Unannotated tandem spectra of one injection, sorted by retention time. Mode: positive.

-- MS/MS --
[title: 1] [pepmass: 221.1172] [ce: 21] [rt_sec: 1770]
[53.9209 6] [61.0801 7] [90.9767 34] [110.9478 6]
[141.9354 6] [202.0777 36] [203.0857 6] [221.1174 100]

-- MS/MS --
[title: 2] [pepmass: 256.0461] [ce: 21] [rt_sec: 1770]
[91.8632 9] [194.0094 74] [202.0774 40] [203.0828 8]
[224.1080 7] [226.9301 8] [256.0456 100]

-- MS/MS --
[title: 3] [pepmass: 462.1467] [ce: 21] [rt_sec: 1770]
[76.9671 18] [88.0369 18] [135.9593 17] [152.8915 18]
[202.0780 100] [224.8166 15] [310.8945 18] [341.9126 17]
[359.0293 16]

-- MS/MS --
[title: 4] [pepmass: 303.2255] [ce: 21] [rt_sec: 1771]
[69.9721 20] [102.1279 27] [118.1583 17] [202.0781 100]
[221.2343 18]

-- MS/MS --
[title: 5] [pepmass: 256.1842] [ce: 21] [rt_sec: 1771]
[58.9307 2] [73.9131 2] [110.1070 2] [167.8694 2]
[174.1316 2] [194.0089 13] [202.0773 9] [256.1841 100]

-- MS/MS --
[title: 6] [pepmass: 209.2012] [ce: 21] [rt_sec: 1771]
[46.9520 2] [71.9511 2] [89.0169 2] [97.8865 2]
[97.9843 2] [149.0230 3] [150.8455 2] [202.0776 12]
[203.0857 3] [209.2012 100]

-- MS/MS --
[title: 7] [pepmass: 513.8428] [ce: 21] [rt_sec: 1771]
[62.0234 14] [149.1733 17] [158.0006 14] [202.0778 100]
[203.0847 15]

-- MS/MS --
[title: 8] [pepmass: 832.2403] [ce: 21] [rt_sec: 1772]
[202.0781 22] [215.8384 4] [221.0847 13] [225.0437 5]
[239.0941 9] [281.0511 8] [295.1027 6] [299.0619 21]
[355.0698 61] [380.0135 6] [384.2449 5] [415.0366 10]
[429.0901 6] [520.2104 5] [602.3523 5] [832.2394 100]

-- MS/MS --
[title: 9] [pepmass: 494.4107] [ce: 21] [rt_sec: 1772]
[147.9071 17] [202.0780 100] [242.8726 17] [346.2021 19]

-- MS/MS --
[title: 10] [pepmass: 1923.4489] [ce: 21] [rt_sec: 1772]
[202.0781 100] [220.3854 23] [226.2048 23] [227.5414 24]
[228.3055 22] [338.7762 22] [600.5444 29] [625.0308 24]
[714.6635 22]

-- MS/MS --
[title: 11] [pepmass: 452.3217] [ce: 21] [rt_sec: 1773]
[59.0151 17] [60.0810 22] [109.0093 17] [129.0498 19]
[202.0778 100] [422.4092 19]

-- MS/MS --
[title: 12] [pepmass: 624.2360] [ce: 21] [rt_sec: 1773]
[70.9611 21] [149.9035 22] [160.9689 18] [202.0774 100]
[221.0845 36] [239.0949 27] [401.7372 20] [547.6830 26]
[612.2393 26] [624.2359 51]

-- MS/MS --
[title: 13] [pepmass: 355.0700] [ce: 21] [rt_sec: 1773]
[73.0468 10] [123.0290 8] [202.0773 49] [285.0098 29]
[345.3866 9] [348.8764 11] [355.0698 100]

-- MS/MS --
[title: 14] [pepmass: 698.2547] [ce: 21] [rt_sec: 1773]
[95.0291 15] [102.0004 14] [106.1290 14] [149.0449 15]
[202.0779 60] [203.0836 16] [221.0844 44] [225.0423 29]
[239.0955 24] [251.2684 13] [275.2597 17] [290.3593 17]
[295.1040 25] [299.0623 26] [502.7368 15] [607.8698 17]
[609.2557 14] [660.0094 14] [698.2554 100]

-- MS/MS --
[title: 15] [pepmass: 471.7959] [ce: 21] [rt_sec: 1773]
[68.9228 19] [92.9805 17] [167.1403 17] [202.0779 100]
[203.0839 17] [465.1683 20]

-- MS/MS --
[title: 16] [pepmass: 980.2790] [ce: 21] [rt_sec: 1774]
[202.0780 100] [208.2002 20] [341.0157 21] [382.3185 23]
[389.4551 23] [415.2428 24] [462.9644 20] [600.7659 20]
[868.8325 22] [980.2784 30]

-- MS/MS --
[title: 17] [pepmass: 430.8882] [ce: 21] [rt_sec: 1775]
[52.0833 33] [98.9843 62] [135.0203 28] [139.0159 31]
[158.9642 100] [294.2162 26] [294.8793 38] [302.0731 30]

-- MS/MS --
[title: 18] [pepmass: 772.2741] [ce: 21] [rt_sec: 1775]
[97.9129 56] [128.0857 58] [221.0852 77] [295.1025 87]
[364.6819 53] [368.3045 50] [444.3761 53] [460.2463 60]
[711.4844 61] [772.2738 100]

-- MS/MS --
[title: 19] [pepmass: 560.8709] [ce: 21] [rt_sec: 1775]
[105.1302 63] [113.9549 76] [116.0381 74] [158.9638 100]
[159.0419 70] [329.6721 74] [346.0452 76] [441.2336 69]
[449.0487 76] [525.7689 71]

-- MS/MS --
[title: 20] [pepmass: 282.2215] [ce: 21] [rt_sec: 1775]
[56.0531 16] [90.9768 32] [234.0063 20] [282.2216 100]

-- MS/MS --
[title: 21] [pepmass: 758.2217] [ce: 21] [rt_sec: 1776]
[86.0823 2] [93.0878 2] [107.9030 2] [149.0448 7]
[167.0554 6] [169.9223 2] [219.2148 2] [221.0847 9]
[225.0431 6] [239.0949 6] [281.0513 9] [285.0097 3]
[299.0616 31] [341.0175 6] [344.9760 4] [355.0708 11]
[359.0283 19] [415.0382 11] [429.0894 14] [503.1067 10]
[758.2211 100]

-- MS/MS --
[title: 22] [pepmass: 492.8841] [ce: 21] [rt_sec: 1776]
[54.8930 8] [57.9897 7] [79.9708 8] [81.8926 8]
[96.9560 8] [102.1278 100] [158.9642 17] [330.2887 8]
[492.8809 10]

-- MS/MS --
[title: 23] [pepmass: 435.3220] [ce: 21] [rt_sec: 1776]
[55.0610 11] [112.0192 13] [203.0849 100] [256.0361 12]

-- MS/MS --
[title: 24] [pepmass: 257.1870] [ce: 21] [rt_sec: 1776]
[74.0525 12] [241.8227 13] [257.1871 100]

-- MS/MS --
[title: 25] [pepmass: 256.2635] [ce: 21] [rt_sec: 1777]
[194.0092 12] [256.2635 100]

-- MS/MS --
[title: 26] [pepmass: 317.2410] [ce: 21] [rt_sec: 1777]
[70.0312 34] [89.9482 35] [99.0085 31] [102.1278 100]
[147.0245 33] [295.7227 32]

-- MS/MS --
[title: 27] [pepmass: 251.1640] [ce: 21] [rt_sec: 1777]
[98.9843 20] [107.8952 15] [159.1069 13] [167.0758 17]
[173.1726 14] [201.0694 15] [223.0752 28] [225.8973 13]
[251.1638 100]

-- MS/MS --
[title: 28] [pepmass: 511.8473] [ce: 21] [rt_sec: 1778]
[56.9563 17] [58.0403 21] [110.9239 17] [112.8610 19]
[122.9466 21] [135.0903 21] [196.2133 21] [203.0853 100]

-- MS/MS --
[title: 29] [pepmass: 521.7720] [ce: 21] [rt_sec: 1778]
[62.0491 19] [74.9413 18] [83.9010 20] [84.0697 22]
[104.0882 22] [198.8465 22] [203.0855 100] [214.2440 18]
[430.0370 22]

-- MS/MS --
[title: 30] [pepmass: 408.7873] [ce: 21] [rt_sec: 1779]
[54.0510 12] [84.9372 11] [184.0314 14] [203.0851 91]
[290.7963 15] [318.7921 60] [336.8047 13] [356.6511 13]
[408.7880 100]

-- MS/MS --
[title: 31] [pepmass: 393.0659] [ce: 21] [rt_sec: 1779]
[122.1440 28] [123.9334 25] [149.0233 100] [150.0263 57]
[328.0875 29] [393.0659 79]

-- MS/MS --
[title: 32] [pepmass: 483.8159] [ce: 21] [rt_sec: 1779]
[80.9062 96] [150.9199 78] [165.1118 79] [215.0649 100]

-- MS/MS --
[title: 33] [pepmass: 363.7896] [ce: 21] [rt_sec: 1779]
[121.1610 21] [203.0851 100] [207.2403 19] [254.1649 18]

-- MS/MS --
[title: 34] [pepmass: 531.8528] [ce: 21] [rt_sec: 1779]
[65.8984 13] [203.0853 100] [376.0062 15] [421.8715 17]
[498.4716 15]

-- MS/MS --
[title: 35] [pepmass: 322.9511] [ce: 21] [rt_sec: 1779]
[117.1020 94] [125.1324 98] [228.7431 100] [230.0680 93]
[259.9793 90] [266.3208 96] [281.9093 87] [287.6893 88]

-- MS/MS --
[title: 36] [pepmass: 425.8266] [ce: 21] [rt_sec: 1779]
[52.9825 14] [68.0839 14] [139.9880 15] [203.0852 100]

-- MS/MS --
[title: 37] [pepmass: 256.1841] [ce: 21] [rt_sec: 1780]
[58.0801 2] [106.9843 2] [152.0210 2] [168.8662 2]
[182.0043 2] [194.0093 13] [196.0362 2] [203.0853 12]
[256.1842 100]

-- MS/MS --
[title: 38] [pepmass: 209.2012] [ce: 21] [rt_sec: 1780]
[56.0795 3] [58.0850 2] [209.2011 100]

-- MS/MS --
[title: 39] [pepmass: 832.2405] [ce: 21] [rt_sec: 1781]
[142.0489 5] [221.0848 11] [225.0438 6] [239.0946 11]
[281.0524 7] [285.0093 7] [299.0621 20] [355.0703 62]
[359.0281 11] [415.0363 9] [429.0878 9] [534.5778 5]
[560.9924 5] [832.2403 100]

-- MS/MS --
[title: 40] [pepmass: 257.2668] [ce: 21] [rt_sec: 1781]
[195.0124 7] [257.2671 100]

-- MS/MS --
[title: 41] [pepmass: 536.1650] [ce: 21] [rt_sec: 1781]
[72.8878 16] [107.0814 17] [157.1156 17] [195.8172 14]
[203.0856 100] [242.1346 15] [299.0618 26] [343.7919 14]
[366.1664 15] [407.0482 17] [536.1649 54]

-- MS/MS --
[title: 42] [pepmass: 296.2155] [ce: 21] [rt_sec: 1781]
[90.9767 15] [96.8605 7] [121.1361 7] [125.1074 19]
[141.8277 6] [184.1219 8] [203.0859 52] [207.1856 60]
[208.9415 8] [296.2152 100]

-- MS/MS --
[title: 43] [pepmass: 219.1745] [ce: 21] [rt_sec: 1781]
[60.0228 6] [77.8924 7] [133.1455 8] [176.8619 6]
[219.1743 100]

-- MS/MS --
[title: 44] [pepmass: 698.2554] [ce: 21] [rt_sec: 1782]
[203.0854 82] [215.8970 13] [221.0848 42] [225.0428 29]
[239.0955 36] [292.0031 12] [295.1039 27] [299.0606 14]
[369.1215 26] [490.8947 13] [501.4503 16] [534.9250 13]
[698.2522 100]

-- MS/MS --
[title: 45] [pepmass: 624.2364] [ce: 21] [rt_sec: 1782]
[114.0048 17] [136.9359 18] [203.0855 100] [221.0844 27]
[239.0947 50] [246.9196 18] [295.1024 30] [299.0605 19]
[369.1205 34] [460.1378 17] [624.2354 60]

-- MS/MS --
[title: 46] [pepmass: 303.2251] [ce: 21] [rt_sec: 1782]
[59.2274 36] [90.9217 37] [102.1278 100] [102.7463 42]
[130.2072 32] [141.3302 36] [167.0523 39] [212.2798 37]

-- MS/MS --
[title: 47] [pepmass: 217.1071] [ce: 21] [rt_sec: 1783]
[155.0702 19] [173.0810 20] [217.1062 100]

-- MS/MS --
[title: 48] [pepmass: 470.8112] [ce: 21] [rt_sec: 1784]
[81.8926 16] [109.1007 14] [143.0302 15] [185.9195 15]
[202.0776 100] [203.0858 21] [205.1225 15] [211.0683 17]
[214.8977 15] [307.1183 16]

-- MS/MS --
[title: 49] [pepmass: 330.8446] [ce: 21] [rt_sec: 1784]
[60.9711 14] [61.9678 14] [81.0508 15] [129.9233 14]
[196.8333 17] [202.0778 100] [203.0836 17] [330.8449 20]

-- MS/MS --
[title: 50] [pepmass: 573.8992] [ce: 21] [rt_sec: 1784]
[149.8266 16] [202.0779 100] [256.8083 15] [543.0677 15]

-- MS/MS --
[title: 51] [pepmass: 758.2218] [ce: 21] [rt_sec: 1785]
[149.0448 7] [167.0554 4] [202.0775 14] [203.0836 3]
[221.0845 11] [225.0428 6] [239.0951 8] [281.0507 12]
[285.0095 3] [299.0617 37] [341.0196 5] [344.9767 3]
[355.0710 12] [359.0285 19] [415.0359 17] [429.0888 15]
[503.1077 14] [649.8879 2] [758.2212 100]

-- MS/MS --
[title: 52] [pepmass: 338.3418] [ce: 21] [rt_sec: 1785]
[129.0358 9] [131.0506 9] [169.1210 10] [202.0776 58]
[247.9335 10] [259.8737 10] [338.3413 100]

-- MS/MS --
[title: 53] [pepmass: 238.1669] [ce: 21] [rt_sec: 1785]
[72.8809 5] [81.0500 5] [99.9271 6] [131.0853 11]
[132.0888 17] [150.8221 6] [202.0771 32] [203.0853 8]
[238.1672 100]

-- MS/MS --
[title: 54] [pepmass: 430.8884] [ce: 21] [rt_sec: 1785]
[56.8907 19] [82.9524 18] [98.9844 41] [103.8959 21]
[158.9641 25] [202.0780 100] [203.0827 18] [430.8862 41]

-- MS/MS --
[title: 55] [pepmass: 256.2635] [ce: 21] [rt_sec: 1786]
[171.9278 1] [194.0094 8] [202.0777 8] [203.0846 1]
[225.9725 1] [256.2634 100]

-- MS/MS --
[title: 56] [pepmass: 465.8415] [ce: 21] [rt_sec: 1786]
[202.0780 100] [203.0844 21] [357.6984 17] [406.7923 30]

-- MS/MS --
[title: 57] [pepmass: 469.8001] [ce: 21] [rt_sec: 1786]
[86.9923 17] [110.0704 16] [202.0777 100] [203.0824 27]
[244.9973 18] [246.7237 17] [263.8656 17] [263.8829 21]
[382.7904 17] [455.2003 17]

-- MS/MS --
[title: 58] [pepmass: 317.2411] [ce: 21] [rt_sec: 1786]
[51.8970 16] [80.9706 16] [102.1278 47] [202.0780 100]
[203.0823 17] [254.0919 14]

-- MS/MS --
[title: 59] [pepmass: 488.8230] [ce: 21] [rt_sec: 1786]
[116.0599 14] [151.1529 13] [202.0777 100] [222.7942 15]
[287.0054 15] [342.0575 14] [391.2599 14]

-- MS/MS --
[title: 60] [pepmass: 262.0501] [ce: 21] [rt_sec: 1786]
[66.9882 13] [102.1399 14] [124.0817 14] [154.0473 15]
[187.8869 16] [202.0777 100] [203.0841 16]

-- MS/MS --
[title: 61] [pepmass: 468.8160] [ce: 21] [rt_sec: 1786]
[86.9252 16] [119.8785 17] [187.7861 18] [202.0778 100]
[203.0860 26] [292.0658 15] [305.2052 16]

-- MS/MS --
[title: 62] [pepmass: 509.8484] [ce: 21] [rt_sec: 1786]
[171.1445 16] [202.0781 100] [254.0970 14] [430.7753 18]
[432.7661 14]

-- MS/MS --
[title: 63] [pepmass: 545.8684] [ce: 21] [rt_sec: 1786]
[61.0158 15] [94.0939 15] [202.0776 100] [203.0838 16]
[222.1010 17] [235.9928 15] [247.9834 17] [524.1000 16]
[538.9009 17]

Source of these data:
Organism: Homo sapiens; human cytomegalovirus
Acquired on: Thermo Orbitrap Exploris 240
This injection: strain: primary human foreskin fibroblasts (HFF); treatment: HCMV infection with vehicle (water); material: cultured primary fibroblast cells; method: positive mode, reversed phase C18; time: 72 hours post infection; dna synthesis inhibtor: H20 Time
Dataset: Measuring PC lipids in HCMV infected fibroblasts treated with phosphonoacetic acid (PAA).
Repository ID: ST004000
